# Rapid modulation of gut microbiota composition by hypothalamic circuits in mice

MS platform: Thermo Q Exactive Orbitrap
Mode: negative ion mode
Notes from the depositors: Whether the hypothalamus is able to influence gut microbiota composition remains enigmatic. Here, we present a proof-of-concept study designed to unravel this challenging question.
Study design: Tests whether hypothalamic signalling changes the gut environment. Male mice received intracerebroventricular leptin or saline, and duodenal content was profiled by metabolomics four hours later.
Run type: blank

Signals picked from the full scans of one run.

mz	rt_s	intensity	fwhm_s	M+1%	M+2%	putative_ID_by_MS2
68.996	14	2.8e7	19	-	-
182.952	17	3.7e5	39	-	-
183.041	17	2.6e5	42	-	-
232.765	20	5.9e5	25	-	-
112.983	24	1.5e6	26	-	-
229.089	24	5.4e5	32	-	-
113.020	24	4.1e5	39	-	-
112.993	27	4.5e5	35	-	-
366.994	30	3.0e6	19	-	-
780.681	30	2.4e5	25	-	-
182.922	33	1.3e6	16	-	-
223.840	43	2.7e5	23	-	-
112.983	49	1.1e6	23	-	-
265.148	52	1.7e6	16	-	-
80.975	52	7.2e5	23	-	-
91.004	56	4.7e7	29	-	-
207.837	56	1.1e6	13	-	-
205.840	56	1.0e6	19	-	-
198.809	56	3.4e5	26	-	-
229.085	56	3.0e5	13	-	-
183.054	59	7.6e5	13	-	-
93.009	59	6.2e5	23	-	-
145.052	59	3.0e5	32	-	-
187.862	62	3.6e7	16	-	-
189.859	62	2.2e7	16	2	15
214.881	62	9.2e6	13	-	-
134.866	62	6.2e6	16	-	-
190.929	62	6.1e6	13	-	-
158.848	62	2.7e6	64	-	-
216.877	62	2.6e6	16	-	-
146.940	62	2.6e6	13	-	-
185.867	62	2.0e6	16	-	-
141.869	62	1.5e6	16	-	-
170.872	62	1.4e6	26	-	-
180.901	62	1.3e6	55	-	-
161.877	62	1.3e6	16	-	-
163.909	62	1.0e6	10	-	-
143.866	62	1.0e6	16	-	-
224.804	62	9.6e5	23	-	-
170.834	62	9.3e5	13	-	-
126.882	62	9.0e5	26	-	-
240.911	62	8.2e5	19	-	-
172.869	62	8.1e5	26	-	-
226.802	62	7.5e5	23	-	-
168.837	62	6.8e5	13	-	-
96.010	62	5.6e5	19	-	-
238.859	62	5.3e5	36	-	-
135.972	62	5.1e5	10	-	-
128.879	62	5.1e5	26	-	-
168.888	62	4.9e5	23	-	-
66.010	62	4.7e5	35	-	-
197.891	62	4.6e5	19	-	-
172.831	62	4.5e5	19	-	-
136.911	62	4.5e5	58	-	-
252.778	62	4.3e5	26	-	-
207.919	62	4.0e5	10	-	-
182.898	62	3.5e5	55	-	-
102.950	62	3.5e5	19	-	-
240.856	62	3.4e5	23	-	-
165.838	62	3.2e5	32	-	-
169.052	62	3.2e5	23	-	-
117.021	62	3.1e5	32	-	-
149.996	65	1.7e7	13	6	-
61.988	65	1.0e7	13	-	-
231.932	65	3.7e6	13	-	-
159.880	65	1.9e6	16	-	-
208.935	65	8.8e5	32	-	-
130.945	65	7.6e5	13	-	-
123.903	65	2.9e5	23	-	-
126.906	69	2.8e6	19	-	-
119.948	69	1.4e6	32	-	-
134.049	69	1.4e6	13	-	-
122.977	69	3.2e5	16	-	-
146.967	72	6.4e6	16	-	-
243.899	72	8.2e5	23	-	-
162.941	72	8.0e5	16	-	-
130.959	72	7.1e5	16	-	-
197.005	72	4.2e5	13	-	-
245.895	72	3.2e5	13	-	-
132.956	72	2.4e5	16	-	-
61.988	75	2.6e7	16	-	-
182.980	75	4.1e6	10	-	-
140.987	75	1.8e6	16	-	-
124.985	75	9.7e5	13	-	-
235.954	75	6.2e5	19	-	-
141.925	75	5.4e5	13	-	-
121.006	75	3.8e5	13	-	-
276.970	75	3.2e5	23	-	-
152.988	75	3.1e5	29	-	-
182.990	78	1.2e9	13	3	-
228.994	78	4.8e8	16	4	1
366.985	78	4.1e8	10	6	-
112.987	78	2.2e8	16	2	-
245.984	78	9.3e7	13	3	1
68.996	78	2.9e7	13	1	-
132.993	78	2.7e7	13	2	-
218.966	78	1.6e7	13	3	32
166.995	78	1.1e7	13	3	-
116.930	78	4.7e6	19	-	-
210.984	78	3.7e6	19	-	-	C4HF6O3-
125.930	78	2.0e6	10	-	-
200.956	78	1.5e6	13	-	-
310.932	78	6.7e5	26	-	-
271.004	78	5.5e5	10	-	-
273.020	78	4.5e5	13	-	-
61.986	78	4.5e5	13	-	-
312.929	78	3.8e5	32	-	-
83.026	82	1.0e6	282	-	-
182.924	82	6.5e5	26	-	-
229.010	82	6.4e5	19	-	-
228.904	82	2.4e5	29	-	-
103.005	82	2.4e5	29	-	-
194.856	82	2.3e5	23	-	-
273.891	82	2.3e5	330	-	-
296.981	85	2.4e7	29	5	1
144.925	85	3.6e6	16	-	-
169.835	85	2.2e6	16	-	-
134.896	85	2.2e6	19	-	-
100.935	85	2.1e6	16	-	-
167.838	85	2.1e6	16	-	-
171.833	85	1.1e6	16	-	-
328.988	85	7.2e5	19	-	-
134.001	85	6.2e5	13	-	-
115.922	85	6.0e5	16	-	-
128.930	85	5.0e5	13	-	-
183.054	85	4.7e5	32	-	-
145.925	85	4.2e5	23	-	-
94.005	85	3.1e5	19	-	-
135.896	85	2.9e5	19	-	-
173.830	85	2.4e5	35	-	-
170.945	85	2.2e5	275	-	-
197.809	88	1.7e7	13	-	-
195.812	88	1.3e7	13	-	-
199.806	88	7.6e6	13	-	-
144.993	88	2.6e6	110	-	-
265.148	88	2.0e6	19	-	-
201.803	88	1.6e6	10	-	-
162.984	88	1.5e6	13	-	-
362.973	88	1.4e6	26	-	-
153.870	88	1.0e6	13	-	-
346.978	88	1.0e6	13	-	-
113.000	88	8.5e5	13	-	-
155.867	88	7.6e5	13	-	-
193.816	88	7.4e5	10	-	-
136.893	88	7.4e5	19	-	-
205.840	88	5.8e5	265	-	-
198.809	88	5.2e5	10	-	-
207.837	88	5.0e5	265	-	-
101.935	88	2.9e5	13	-	-
194.990	88	2.7e5	52	-	-
196.812	88	2.6e5	10	-	-
66.010	91	5.6e5	110	-	-
163.909	91	3.5e5	77	-	-
255.822	94	1.8e7	278	-	-
253.827	94	1.0e6	288	-	-
162.840	98	2.5e7	19	-	-
164.840	98	3.5e5	26	-	-
257.825	98	3.3e5	165	-	-
91.004	104	4.7e7	48	-	-
126.937	104	1.1e6	68	-	-
258.819	111	1.1e6	278	-	-
261.813	111	7.2e5	288	-	-
91.001	111	3.3e5	32	-	-
160.843	114	2.8e7	126	-	-
162.840	114	2.7e7	107	-	-
257.819	114	1.7e7	282	-	-
164.837	114	8.2e6	65	-	-
259.816	114	5.5e6	282	-	-
219.846	114	2.0e6	301	-	-
260.816	114	3.6e5	278	-	-
145.052	114	2.3e5	240	-	-
86.000	123	1.2e6	16	-	-
223.840	123	2.9e5	298	-	-
256.822	127	1.2e6	288	-	-
86.000	140	1.1e6	23	-	-
91.004	143	4.6e7	26	-	-
126.937	143	1.0e6	19	-	-
182.981	146	7.0e5	61	-	-
119.948	149	1.6e6	61	-	-
221.903	149	3.7e5	285	-	-
112.983	149	3.0e5	35	-	-
182.982	153	6.5e5	100	-	-
132.869	156	6.1e6	71	-	-
134.866	156	4.2e6	32	-	-
80.975	156	1.0e6	110	-	-
140.987	156	2.4e5	29	-	-
134.896	165	7.3e5	45	-	-
112.983	165	2.4e5	36	-	-
128.037	169	2.5e5	19	-	-
116.930	172	2.5e6	81	-	-
125.874	172	2.8e5	388	-	-
119.948	175	1.7e6	19	-	-
100.935	175	9.5e5	26	-	-
110.977	175	2.6e5	13	-	-
140.987	175	2.3e5	19	-	-
91.004	185	4.8e7	16	-	-
68.996	185	2.7e6	110	-	-
86.000	185	1.2e6	58	-	-
144.993	191	1.8e6	33	-	-
119.948	191	1.7e6	13	-	-
61.988	204	1.1e7	87	-	-
146.967	204	5.1e6	182	-	-
243.899	204	4.1e5	45	-	-
162.941	204	3.0e5	182	-	-
197.964	204	2.8e5	295	-	-
124.985	204	2.7e5	139	-	-
248.922	208	3.4e5	227	-	-
173.830	208	2.4e5	169	-	-
164.837	211	5.1e6	19	-	-
119.948	211	1.8e6	39	-	-
112.983	211	2.4e5	36	-	-
126.937	214	9.6e5	29	-	-
182.983	214	5.9e5	52	-	-
146.047	214	5.7e5	13	-	-
91.001	214	3.8e5	42	-	-
330.919	214	3.7e5	236	28	-
228.985	214	2.4e5	152	-	-
92.008	221	1.2e6	58	-	-
100.935	227	1.0e6	55	-	-
80.975	227	9.6e5	16	-	-
91.004	230	5.0e7	55	-	-
144.993	230	1.9e6	39	-	-
86.000	230	1.2e6	26	-	-
96.961	230	5.2e5	19	-	-
75.009	237	3.6e5	71	-	-
132.993	246	9.4e5	29	-	-
96.961	250	5.1e5	13	-	-
80.975	263	1.1e6	19	-	-
316.833	263	2.8e5	308	-	-
119.948	269	2.1e6	101	-	-
86.000	269	1.3e6	42	-	-
167.838	272	1.6e6	91	-	-
100.935	276	1.1e6	110	-	-
181.939	276	3.1e5	275	-	-
96.961	279	6.0e5	194	-	-
177.904	282	4.4e5	291	-	-
213.880	285	2.0e6	282	-	-
144.993	285	1.7e6	68	-	-
194.907	285	1.1e6	240	-	-
92.929	285	9.8e5	288	-	-
119.948	289	1.9e6	26	-	-
162.840	292	1.8e7	58	-	-
135.922	292	2.3e5	262	-	-
126.906	298	4.7e5	13	-	-
92.008	302	1.3e6	68	-	-
116.930	305	3.1e6	146	-	-
132.993	305	1.2e6	155	3	-
80.975	305	1.2e6	68	-	-
134.896	305	9.3e5	162	-	-
215.877	305	7.3e5	288	-	-
182.982	305	5.3e5	88	-	-
112.983	305	2.3e5	19	-	-
117.930	308	4.4e5	275	10	-
94.926	318	6.3e5	288	-	-
232.854	318	4.0e5	262	-	-
234.851	318	3.2e5	262	-	-
86.000	321	1.4e6	126	-	-
82.972	321	4.8e5	410	-	-
102.958	321	3.6e5	417	-	-
91.004	324	5.5e7	45	2	-
121.945	324	7.2e5	272	-	-
257.825	324	2.8e5	81	-	-
140.987	328	2.7e5	84	-	-
135.972	337	6.7e5	101	-	-
66.010	337	4.9e5	204	-	-
164.840	337	2.9e5	26	-	-
119.948	341	1.8e6	23	-	-
144.993	341	1.6e6	26	-	-
84.991	341	7.4e5	62	-	-
164.837	350	8.8e6	32	-	-
159.846	353	3.4e5	311	-	-
317.830	357	1.7e6	304	12	21
92.008	357	1.4e6	32	-	-
265.851	357	1.3e6	291	-	-
267.848	357	8.9e5	311	-	-
160.836	357	2.8e5	16	-	-
96.010	357	2.5e5	317	-	-
232.932	360	2.8e5	317	-	-
315.833	363	2.5e6	288	-	-
182.983	366	4.6e5	61	-	-
140.987	370	3.7e5	26	-	-
91.004	373	6.9e7	13	-	-
68.996	379	1.8e6	19	-	-
143.866	389	1.5e6	141	-	-
140.987	389	4.6e5	19	-	-
61.988	392	9.6e6	149	-	-
241.899	392	1.2e6	87	-	-
188.862	392	1.1e6	167	-	-
212.885	392	6.9e5	119	-	-
197.890	392	4.8e5	100	-	-
136.911	392	4.6e5	138	-	-
187.871	392	2.8e5	167	-	-
187.874	392	2.5e5	167	-	-
164.837	396	1.6e7	48	-	-
214.881	396	1.3e7	122	2	29
159.880	396	3.6e6	52	-	-
185.866	396	3.1e6	170	-	-
141.869	396	2.0e6	167	-	-
68.996	396	1.9e6	45	-	-
190.859	396	6.3e5	161	-	-
189.866	396	4.3e5	99	-	-
207.919	396	4.2e5	77	-	-
182.898	396	4.0e5	135	-	-
187.869	396	2.7e5	93	-	-
325.862	396	2.6e5	119	-	-
157.884	399	2.5e5	174	-	-
92.008	402	1.8e6	19	-	-
187.862	405	4.7e7	174	-	-
189.859	405	3.0e7	174	-	-
191.856	405	4.7e6	174	-	-
161.877	405	2.2e6	64	-	-
180.901	405	1.2e6	145	-	-
168.888	405	7.2e5	115	-	-
122.896	405	5.7e5	138	-	-
182.983	405	4.4e5	16	-	-
128.879	405	4.2e5	125	-	-
162.833	405	4.0e5	32	-	-
160.836	405	3.6e5	55	-	-
265.877	405	3.3e5	151	-	-
186.898	408	6.9e5	148	-	-
61.988	411	8.0e6	22	-	-
172.869	418	8.2e5	141	-	-
160.836	418	3.7e5	74	-	-
160.843	421	5.8e7	196	-	-
158.848	421	3.6e6	196	-	-
159.880	421	3.5e6	48	3	-
170.872	421	1.2e6	135	-	-
126.882	421	6.5e5	148	-	-
91.001	421	6.2e5	32	-	-
163.874	421	3.7e5	180	-	-
240.856	421	2.7e5	161	-	-
376.812	421	2.3e5	112	-	-
162.840	424	5.6e7	145	2	-
166.834	424	1.8e6	193	-	-
161.844	424	1.5e6	187	9	90
165.838	424	4.1e5	196	-	-
163.909	424	3.5e5	171	-	-
160.850	424	3.1e5	193	-	-
160.849	424	3.0e5	100	-	-
91.004	427	9.4e7	32	0	-
92.008	431	2.1e6	25	-	-
145.863	437	2.4e5	135	-	-
102.950	440	2.3e5	190	-	-
68.996	443	1.7e6	23	-	-
240.911	443	9.1e5	190	-	-
262.854	443	8.6e5	148	-	-
238.859	443	3.8e5	167	-	-
264.851	443	3.3e5	141	-	-
182.998	443	2.5e5	87	-	-
174.957	447	4.4e5	170	-	-
386.841	447	3.1e5	125	17	-
146.940	450	1.6e6	193	4	-
159.880	463	3.0e6	16	-	-
92.008	463	2.3e6	13	-	-
68.996	466	1.6e6	22	-	-
84.991	466	7.5e5	238	-	-
61.988	469	1.1e7	42	-	-
174.830	469	3.1e5	138	-	-
189.867	469	2.9e5	13	-	-
188.934	469	2.8e5	180	-	-
265.148	472	2.5e5	16	-	-
168.982	472	2.5e5	71	-	-
190.929	475	4.1e6	196	-	-
159.880	475	2.8e6	26	-	-
195.856	475	2.3e5	113	-	-
170.834	479	1.4e6	135	-	-
90.981	488	2.2e5	45	-	-
91.004	492	1.1e8	19	-	-
168.837	492	9.4e5	119	-	-
197.853	492	3.1e5	113	-	-
224.804	492	2.7e5	29	-	-
335.891	495	2.3e5	132	-	-
68.996	501	1.7e6	36	-	-
144.993	501	1.5e6	113	-	-
91.002	501	7.9e5	39	-	-
180.925	501	2.7e5	258	-	-
159.880	505	2.7e6	52	-	-
126.906	505	4.1e5	45	-	-
272.882	508	6.3e5	135	-	-
89.025	511	9.2e5	138	-	-
164.837	514	1.5e7	39	-	-
160.836	517	3.4e5	77	-	-
162.840	521	4.6e7	32	-	-
210.970	521	5.3e5	197	-	-
88.989	521	4.5e5	141	-	-
91.004	524	1.2e8	58	-	-
208.935	524	2.2e7	58	0	39
218.964	524	5.9e6	133	-	-
172.959	524	5.4e6	146	-	-
286.912	524	4.5e6	52	-	-
232.925	524	2.3e6	52	-	-
209.935	524	2.2e6	58	10	35
288.909	524	1.8e6	55	-	-
310.902	524	1.4e6	36	-	-
80.975	524	9.6e5	90	-	-
364.889	524	7.9e5	117	-	-
370.869	524	7.5e5	29	22	13
130.959	524	7.1e5	148	-	-
287.911	524	6.5e5	45	-	-
278.930	524	6.2e5	58	-	-
